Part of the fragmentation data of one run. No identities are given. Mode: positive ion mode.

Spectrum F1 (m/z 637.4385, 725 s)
strong (>30%): 634.1805 634.4293 637.4348
medium (5-30%): 117.0955 158.9685 226.9552 380.2526 438.2937 467.3082 496.3316 525.8506 583.3993 633.9294 634.6815 634.9241
weak (<5%): 87.0488 90.9800 115.0786 175.1368 389.2560 409.2766 505.3361 525.3517 526.3542 554.3826 583.8908 621.4171 623.4163 635.1934

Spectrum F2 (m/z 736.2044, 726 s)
strong (>30%): 115.0790 117.0943 157.1272 175.1367 186.1283 226.9555 233.1794 313.2027 380.2493 389.2527 409.2696 438.2896 438.7958 447.2963 467.3143 467.8149 496.3319 496.8348 505.3347 525.3529 554.3790 563.3764 621.4218 679.4617 717.9809 732.9990
medium (5-30%): 87.0490 99.0854 157.1094 331.2154 351.2278 409.7722 583.4002 718.2375 732.5012 732.7566

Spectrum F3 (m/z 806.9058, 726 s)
strong (>30%): 99.0852 117.0959 157.1279 175.1367 233.1777 389.2525 405.2477 409.2711 417.2692 419.2639 438.2936 447.2943 467.3101 475.3061 496.3336 504.3271 533.3491 562.3710 563.3856 591.3944 737.5001 745.1887 795.5464
medium (5-30%): 87.0492 115.0803 380.2543 409.7740 467.8203 505.3332 511.3356 525.3561 620.4102 621.4253 637.4233 679.4619 753.4949

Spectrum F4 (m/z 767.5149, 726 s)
strong (>30%): 744.8503 745.1848 764.1973 764.5310 764.8651 765.1993
medium (5-30%): 745.5183 745.8527 746.1888 763.8508 765.5329 765.8686
weak (<5%): 117.0952 746.5266 765.7678 766.0146

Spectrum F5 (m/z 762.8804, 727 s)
strong (>30%): 759.5258 759.8601 760.1955 760.5275
medium (5-30%): 117.0960 438.2950 447.2971 467.3115 496.3369 737.5024 744.8493 745.1853 745.5189 760.8628
weak (<5%): 87.0490 175.1378 233.1792 351.2314 371.2448 380.2509 389.2568 409.2717 438.7961 467.8159 496.8333 505.3366 525.3552 525.8583 554.3780 554.8785 563.3810 621.4214 679.4643 738.5129 745.8506 761.2011

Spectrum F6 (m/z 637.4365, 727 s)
strong (>30%): 634.1797 637.4346
medium (5-30%): 117.0963 158.9680 226.9557 409.2708 438.2908 447.2963 467.3105 496.3284 525.3562 583.3967 633.9313 634.4356 634.6848 634.9310
weak (<5%): 133.0919 175.1376 380.2437 449.2776 467.8136 468.3181 482.3195 497.3402 505.3454 525.8474 526.8483 554.3932 555.3691 583.9009 621.4306 635.1906

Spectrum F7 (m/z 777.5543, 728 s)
strong (>30%): 117.0957 175.1372 438.2941 460.3056 496.3331 679.4686 759.5195 774.2026 774.5347 774.8722 775.2029
medium (5-30%): 87.0497 115.0802 157.1265 186.1284 389.2560 402.2616 409.2736 433.2805 447.2977 467.3122 489.3261 489.8312 518.3503 525.3566 547.3709 554.3776 563.3817 576.3892 621.4212 665.4465 737.5004 738.5057 759.8615 760.1901 775.5330

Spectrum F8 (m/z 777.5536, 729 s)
strong (>30%): 117.0948 157.1263 175.1365 233.1782 438.2897 447.2923 460.3039 467.3093 489.3233 496.3314 774.1964 774.5331 774.8657
medium (5-30%): 87.0491 115.0792 375.2392 389.2541 402.2620 409.2686 431.2839 433.2777 460.8063 467.8131 518.3469 525.3561 525.8548 547.3687 554.3755 576.3877 621.4216 665.4450 679.4609 737.4994 759.5240 759.8604 775.2060

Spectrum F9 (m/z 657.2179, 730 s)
strong (>30%): 115.0796 117.0963 133.0913 367.2250 380.2498 389.2531 396.2497 409.2703 409.7729 425.2636 429.2862 431.2834 438.2923 447.2883 454.2816 467.3146 468.3054 489.3229 490.3160 496.3300 496.8363 505.3376 518.3494 525.3521 525.8502 526.3493 541.3523 554.3734 554.8737 570.3682 576.3847 583.3916 595.3716 599.3909 606.4034 637.6841

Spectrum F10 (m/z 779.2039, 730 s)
strong (>30%): 779.2048
medium (5-30%): 117.0944 157.1252 175.1360 402.2624 431.2837 438.2899 460.3042 467.3134 489.3253 491.3197 496.3328 505.3361 518.3450 547.3638 737.5047
weak (<5%): 87.0476 99.0838 115.0786 380.2492 409.2686 433.2775 447.2966 460.8047 467.8116 496.8349 525.3525 549.3646 554.3794 554.8719 563.3766 621.4224 679.4594 723.4868 759.5260 759.8502

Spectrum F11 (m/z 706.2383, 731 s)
strong (>30%): 117.0953 526.3458 702.7241 703.7243 703.9734 704.2239 704.4705
medium (5-30%): 99.0849 108.0880 115.0806 133.0882 157.1274 175.1381 381.2410 389.2538 409.2676 410.2578 417.2669 419.2650 431.2831 432.2741 439.2825 446.2941 447.2893 467.3132 496.8367 548.8595 562.8807 570.3745 584.3852 613.4139 670.9563 685.9633 692.9707 703.2343 703.4741

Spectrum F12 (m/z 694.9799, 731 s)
strong (>30%): 117.0950 409.2689 691.4684 691.7234 691.9802 692.4680 692.7154 692.9623 693.2161 693.4677
medium (5-30%): 99.0836 157.1264 175.1369 233.1794 391.2342 403.2575 417.2672 431.2784 439.2766 446.2914 467.3104 475.3073 490.3161 496.3340 497.8216 525.3535 526.3450 562.3758 562.8759 620.4108 621.4178 635.4247 642.4250 681.4576 681.7089 692.2238

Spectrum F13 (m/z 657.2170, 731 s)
strong (>30%): 87.0486 117.0926 175.1358 313.1977 354.0771 389.2540 407.2573 409.2708 424.2695 425.2682 431.2784 438.2896 447.2939 454.2871 461.2964 467.3111 469.9722 483.3101 496.3298 497.3192 505.3452 512.3292 518.3492 525.3535 525.8558 547.3618 554.3766 554.8798 570.3781 583.3959 621.4172 637.4280 637.6762 637.9363 641.4333 653.4057

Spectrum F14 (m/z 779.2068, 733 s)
strong (>30%): 779.2049
medium (5-30%): 117.0948 431.2822 438.2889 447.2949 460.3046 489.3250 496.3330 518.3456 759.5242
weak (<5%): 99.0848 157.1244 175.1372 186.1268 233.1780 375.2372 380.2481 402.2611 402.7608 431.7836 467.3137 525.3542 547.3677 547.8670 549.3633 554.3748 563.3782 583.3959 605.4102 665.4442 679.4576 723.4845 737.5037 759.8568 760.1862 776.5192

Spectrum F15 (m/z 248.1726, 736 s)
strong (>30%): 124.0911 148.0908
medium (5-30%): 107.0649 125.0934 149.0932 165.1149
weak (<5%): 66.0398 83.0641

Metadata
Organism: Mus musculus
Mass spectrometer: impact
Run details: latitude and longitude as deposited: 32.84 N, 117.26 W; treatment: uninfected control; health: healthy; time: day 24 post-infection; infection phase: post; material: feces; extract: 50% methanol; method: LC-MS C18 positive ESI, maXis Impact
Keywords: Chagas, fecal, Trypanosoma cruzi
Accession: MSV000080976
